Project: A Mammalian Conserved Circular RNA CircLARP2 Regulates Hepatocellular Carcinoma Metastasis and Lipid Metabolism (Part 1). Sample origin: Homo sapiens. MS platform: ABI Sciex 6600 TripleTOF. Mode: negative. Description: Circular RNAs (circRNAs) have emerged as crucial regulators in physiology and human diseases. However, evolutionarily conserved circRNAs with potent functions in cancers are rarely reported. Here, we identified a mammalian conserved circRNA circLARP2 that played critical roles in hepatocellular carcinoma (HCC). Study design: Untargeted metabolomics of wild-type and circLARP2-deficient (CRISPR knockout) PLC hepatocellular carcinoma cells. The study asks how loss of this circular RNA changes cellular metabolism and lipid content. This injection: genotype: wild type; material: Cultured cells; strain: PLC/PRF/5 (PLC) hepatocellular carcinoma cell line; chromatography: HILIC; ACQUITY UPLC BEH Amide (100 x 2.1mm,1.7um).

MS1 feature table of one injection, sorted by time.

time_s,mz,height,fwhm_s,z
659,283.265,2.9e3,5,-
659,158.128,1.4e3,2,1
659,199.169,2.6e3,12,-
660,135.045,1.2e3,21,-
660,227.205,1.0e3,1,-
660,180.033,4.4e3,43,-
660,171.139,8.3e3,54,-
660,233.155,3.5e3,34,-
660,265.149,2.4e3,1,-
662,213.186,1.3e3,6,-
662,135.970,3.6e3,58,-
662,283.262,2.9e3,8,1
663,183.004,1.4e3,8,-
663,227.200,1.2e3,14,-
663,255.232,4.5e3,11,1
663,61.018,3.5e3,95,-
663,149.023,1.3e3,15,1
663,114.937,1.7e3,8,-
664,185.154,3.5e3,39,-
664,223.027,1.1e3,8,-
664,231.942,1.8e3,16,-
665,196.009,1.2e3,2,-
665,241.216,1.1e3,8,1
665,172.957,1.9e3,14,-
665,117.929,1.7e3,8,-
666,135.946,1.1e3,2,-
666,166.050,1.1e3,14,-
667,220.145,1.8e3,9,1
667,89.026,1.4e3,2,-
667,250.144,1.7e3,15,-
667,219.172,1.4e3,4,-
667,227.205,1.1e3,3,-
668,283.265,2.8e3,1,-
668,152.035,1.4e3,6,-
668,248.969,2.8e3,2,-
668,183.139,2.6e3,10,-
668,138.019,2.5e3,19,-
669,141.923,1.5e3,18,-
669,79.959,1.3e3,4,-
669,213.184,1.1e3,7,-
669,166.013,1.0e3,4,-
669,89.024,1.6e3,50,-
670,199.169,2.4e3,13,-
670,220.147,2.0e3,8,-
670,146.023,9.6e2,3,-
670,255.231,4.2e3,14,-
670,248.972,3.2e3,9,-
670,239.063,1.1e3,3,-
671,152.034,1.6e3,3,-
671,143.108,4.6e3,21,-
671,219.174,1.4e3,5,-
671,265.146,2.4e3,16,-
671,283.263,3.0e3,16,-
672,172.958,2.0e3,6,-
672,149.023,1.2e3,4,-
672,136.935,1.1e3,3,-
672,77.971,1.0e3,6,-
672,256.237,9.6e2,3,-
672,119.017,1.2e3,11,-
672,183.001,1.0e3,4,-
672,119.947,1.0e3,22,-
673,61.801,2.7e3,21,-
673,141.016,1.4e3,7,-
673,219.176,1.6e3,6,-
673,60.994,1.0e3,3,-
674,166.049,1.0e3,10,-
674,77.969,1.1e3,12,-
674,141.924,1.5e3,7,-
675,227.200,1.4e3,8,-
675,248.969,2.5e3,2,-
675,248.972,2.9e3,7,-
675,183.003,1.7e3,6,-
676,199.172,2.5e3,1,-
676,172.956,1.4e3,6,1
676,117.928,2.0e3,20,-
676,172.142,1.4e3,22,-
676,149.024,1.1e3,3,-
676,89.026,1.6e3,3,-
677,256.236,1.0e3,5,-
677,227.205,9.6e2,1,1
677,250.146,2.0e3,4,1
677,79.957,1.2e3,22,-
677,152.035,1.9e3,12,-
678,143.108,4.4e3,6,-
678,213.187,1.2e3,12,-
679,87.009,1.3e3,10,-
679,233.154,4.0e3,11,-
679,62.986,2.0e3,14,-
679,265.148,2.1e3,3,-
679,89.023,1.4e3,4,-
680,183.004,1.5e3,8,-
680,227.199,1.0e3,1,-
680,219.175,1.6e3,18,-
681,89.026,1.2e3,2,-
681,141.923,1.8e3,2,-
681,129.092,1.7e3,20,-
681,223.028,1.2e3,24,-
681,166.013,1.0e3,14,-
682,220.146,2.4e3,13,-
682,227.199,1.0e3,2,1
682,183.139,2.4e3,18,1
682,89.024,1.8e3,19,-
682,141.015,1.2e3,2,-
682,114.938,1.4e3,2,-
682,119.017,1.3e3,16,-
683,265.148,2.3e3,1,-
683,62.988,1.5e3,5,-
684,152.037,1.8e3,4,-
684,129.092,1.7e3,24,-
684,134.892,1.4e3,2,-
684,255.231,3.7e3,2,-
684,135.044,1.1e3,7,-
684,136.936,1.4e3,13,-
685,196.011,2.2e3,5,-
685,227.202,1.5e3,4,-
685,256.237,1.1e3,4,-
685,234.158,9.9e2,3,-
686,265.150,2.6e3,5,-
686,141.925,1.7e3,8,-
686,231.943,1.6e3,9,-
686,172.958,1.6e3,9,-
687,255.232,3.9e3,9,-
688,73.029,6.4e3,8,-
688,158.126,2.4e3,48,1
688,122.032,1.0e3,13,-
688,196.013,1.4e3,3,-
688,213.183,1.4e3,3,-
689,135.046,1.0e3,5,-
689,199.170,3.0e3,16,1
689,227.203,1.2e3,2,-
689,136.936,1.2e3,4,-
689,60.994,1.3e3,4,-
689,166.052,1.1e3,6,-
690,183.005,1.4e3,17,-
690,232.927,1.1e3,2,-
690,180.031,5.0e3,2,-
690,183.138,2.5e3,7,-
690,135.043,1.1e3,6,-
691,152.037,1.5e3,3,-
691,248.971,3.3e3,29,-
691,172.141,1.0e3,5,-
691,141.924,1.7e3,4,-
691,232.923,9.8e2,7,-
692,283.263,2.6e3,4,1
692,231.942,1.9e3,9,-
693,233.153,3.1e3,7,-
694,232.926,1.0e3,2,-
695,143.109,3.6e3,3,-
695,283.265,2.6e3,3,-
695,141.016,2.1e3,3,-
696,250.144,2.0e3,18,-
696,152.035,1.7e3,8,-
696,158.127,1.9e3,9,-
697,141.922,1.7e3,5,-
697,166.050,1.0e3,4,-
697,223.032,9.8e2,3,-
698,233.152,2.4e3,2,-
698,283.262,2.2e3,4,-
698,141.015,2.2e3,2,-
698,219.174,1.4e3,2,-
698,114.936,1.4e3,2,-
698,227.200,1.4e3,11,-
698,149.022,1.1e3,6,-
699,136.937,1.4e3,5,-
699,135.044,1.1e3,4,-
700,166.014,1.1e3,5,-
700,223.026,1.2e3,11,-
701,233.154,3.2e3,15,-
701,183.139,2.2e3,7,-
701,114.933,1.4e3,2,-
701,160.934,1.0e3,5,-
702,666.059,1.0e3,28,-
702,219.175,2.0e3,6,-
702,136.938,1.4e3,10,-
702,149.024,1.2e3,4,-
703,89.024,1.7e3,4,-
704,213.184,1.1e3,4,-
704,265.146,2.3e3,5,-
704,283.261,2.2e3,5,-
704,220.145,2.0e3,12,-
704,239.128,9.6e2,4,-
704,172.144,1.2e3,8,-
704,283.265,2.4e3,6,1
704,227.203,1.2e3,4,-
705,199.172,2.2e3,2,-
705,134.892,1.2e3,2,-
705,232.924,1.7e3,6,-
705,135.044,1.1e3,6,-
706,196.010,1.5e3,9,-
706,199.169,2.5e3,3,-
706,248.974,2.4e3,2,-
706,129.094,1.2e3,2,-
706,183.003,1.0e3,2,-
707,227.200,1.0e3,4,-
707,231.942,2.1e3,9,-
707,250.140,2.1e3,3,-
707,141.923,1.7e3,14,-
708,283.261,2.0e3,4,-
710,129.092,1.3e3,5,-
710,265.145,1.9e3,6,-
710,213.183,1.3e3,2,-
711,232.921,1.5e3,4,-
712,239.125,1.1e3,10,-
713,250.143,2.1e3,5,-
713,137.026,1.1e3,5,-
714,283.267,2.1e3,3,-
714,136.935,1.2e3,8,-
715,265.148,2.4e3,6,-
716,135.047,9.6e2,2,-
